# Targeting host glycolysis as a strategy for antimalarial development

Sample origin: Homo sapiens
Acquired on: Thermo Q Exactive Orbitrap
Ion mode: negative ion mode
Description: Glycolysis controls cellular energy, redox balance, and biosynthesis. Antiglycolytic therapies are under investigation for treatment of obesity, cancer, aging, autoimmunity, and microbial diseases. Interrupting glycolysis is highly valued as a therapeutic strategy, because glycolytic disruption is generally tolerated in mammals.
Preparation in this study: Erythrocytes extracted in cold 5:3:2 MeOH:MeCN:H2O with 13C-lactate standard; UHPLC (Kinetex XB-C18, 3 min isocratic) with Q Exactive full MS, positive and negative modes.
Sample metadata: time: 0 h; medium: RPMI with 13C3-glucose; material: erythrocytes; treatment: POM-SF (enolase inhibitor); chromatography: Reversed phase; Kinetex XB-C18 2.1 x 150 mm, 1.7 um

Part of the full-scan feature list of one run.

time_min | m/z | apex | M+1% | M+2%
1.23 | 211.127 | 1.2e5 | - | -
1.23 | 412.219 | 1.2e5 | - | -
1.23 | 391.005 | 1.1e5 | - | -
1.23 | 168.066 | 1.1e5 | - | -
1.23 | 136.940 | 9.7e4 | - | -
1.23 | 484.836 | 8.9e4 | - | -
1.23 | 275.054 | 8.0e4 | - | -
1.23 | 222.120 | 7.3e4 | - | -
1.23 | 464.276 | 6.4e4 | - | -
1.23 | 239.059 | 6.1e4 | - | -
1.23 | 129.004 | 4.9e4 | - | -
1.23 | 194.988 | 4.7e4 | - | -
1.24 | 164.071 | 4.2e5 | - | -
1.24 | 224.076 | 1.0e5 | - | -
1.24 | 298.950 | 9.6e4 | - | -
1.24 | 170.901 | 7.6e4 | - | -
1.24 | 476.933 | 6.4e4 | - | -
1.24 | 608.855 | 6.3e4 | - | -
1.24 | 568.837 | 5.5e4 | - | -
1.24 | 582.813 | 5.3e4 | - | -
1.24 | 172.985 | 5.1e4 | - | -
1.24 | 241.074 | 4.8e4 | - | -
1.25 | 418.974 | 4.7e5 | 12 | 17
1.25 | 428.875 | 1.3e5 | - | -
1.25 | 590.884 | 1.1e5 | - | -
1.25 | 378.956 | 8.2e4 | - | -
1.25 | 524.854 | 7.4e4 | - | -
1.25 | 592.842 | 6.2e4 | - | -
1.25 | 127.995 | 5.0e4 | - | -
1.25 | 594.840 | 4.6e4 | - | -
1.25 | 387.026 | 3.9e4 | - | -
1.25 | 462.917 | 3.5e4 | - | -
1.26 | 141.016 | 2.0e7 | 4 | 1
1.26 | 223.019 | 7.6e5 | 7 | -
1.26 | 320.997 | 6.7e5 | 11 | 8
1.26 | 394.929 | 2.5e5 | - | -
1.26 | 305.023 | 2.3e5 | - | -
1.26 | 145.097 | 2.2e5 | - | -
1.26 | 516.951 | 2.1e5 | - | -
1.26 | 500.977 | 1.1e5 | - | -
1.26 | 314.906 | 9.1e4 | - | -
1.26 | 616.886 | 6.1e4 | - | -
1.26 | 600.912 | 6.1e4 | - | -
1.26 | 154.927 | 5.8e4 | - | -
1.26 | 574.910 | 5.5e4 | - | -
1.26 | 688.860 | 5.5e4 | - | -
1.26 | 616.927 | 3.4e4 | - | -
1.27 | 156.990 | 1.9e7 | 5 | -
1.27 | 238.994 | 1.2e6 | 7 | 7
1.27 | 336.971 | 1.1e6 | 10 | 14
1.27 | 352.945 | 7.9e5 | 10 | 22
1.27 | 254.968 | 7.3e5 | 9 | 17
1.27 | 434.948 | 6.8e5 | 11 | 23
1.27 | 131.081 | 5.7e5 | 7 | -
1.27 | 450.922 | 3.5e5 | 12 | 29
1.27 | 532.925 | 2.4e5 | 14 | -
1.27 | 173.103 | 2.3e5 | - | -
1.27 | 508.880 | 1.9e5 | - | -
1.27 | 403.000 | 1.7e5 | - | -
1.27 | 178.972 | 1.7e5 | - | -
1.27 | 614.928 | 1.1e5 | - | -
1.27 | 630.902 | 9.7e4 | - | -
1.27 | 598.954 | 8.0e4 | - | -
1.27 | 592.882 | 6.7e4 | - | -
1.27 | 159.991 | 6.3e4 | - | -
1.27 | 473.307 | 5.2e4 | - | -
1.27 | 202.012 | 4.7e4 | - | -
1.27 | 584.811 | 4.6e4 | - | -
1.27 | 584.938 | 4.2e4 | - | -
1.27 | 485.003 | 4.1e4 | - | -
1.27 | 550.897 | 3.7e4 | - | -
1.27 | 578.866 | 3.4e4 | - | -
1.27 | 396.909 | 2.9e4 | - | -
1.28 | 194.946 | 1.8e5 | - | -
1.28 | 213.085 | 1.1e5 | - | -
1.28 | 548.899 | 1.0e5 | - | -
1.28 | 148.050 | 4.3e4 | - | -
1.28 | 271.082 | 3.8e4 | - | -
1.29 | 259.073 | 4.7e4 | - | -
1.29 | 120.055 | 4.7e4 | - | -
1.29 | 412.883 | 4.0e4 | - | -
1.30 | 158.988 | 1.4e6 | - | -
1.30 | 106.040 | 2.2e5 | - | -
1.30 | 73.028 | 2.2e5 | - | -
1.30 | 82.028 | 1.8e5 | - | -
1.30 | 141.010 | 1.3e5 | - | -
1.30 | 156.983 | 1.1e5 | - | -
1.30 | 229.059 | 1.0e5 | - | -
1.30 | 330.880 | 5.4e4 | - | -
1.30 | 275.047 | 5.4e4 | - | -
1.30 | 368.893 | 5.1e4 | - | -
1.30 | 298.932 | 4.9e4 | - | -
1.30 | 394.234 | 4.9e4 | - | -
1.30 | 270.916 | 3.8e4 | - | -
1.30 | 384.867 | 3.7e4 | - | -
1.30 | 246.020 | 3.6e4 | - | -
1.30 | 510.859 | 3.2e4 | - | -
1.30 | 134.924 | 3.2e4 | - | -
1.30 | 300.890 | 3.1e4 | - | -
1.30 | 450.896 | 3.1e4 | - | -
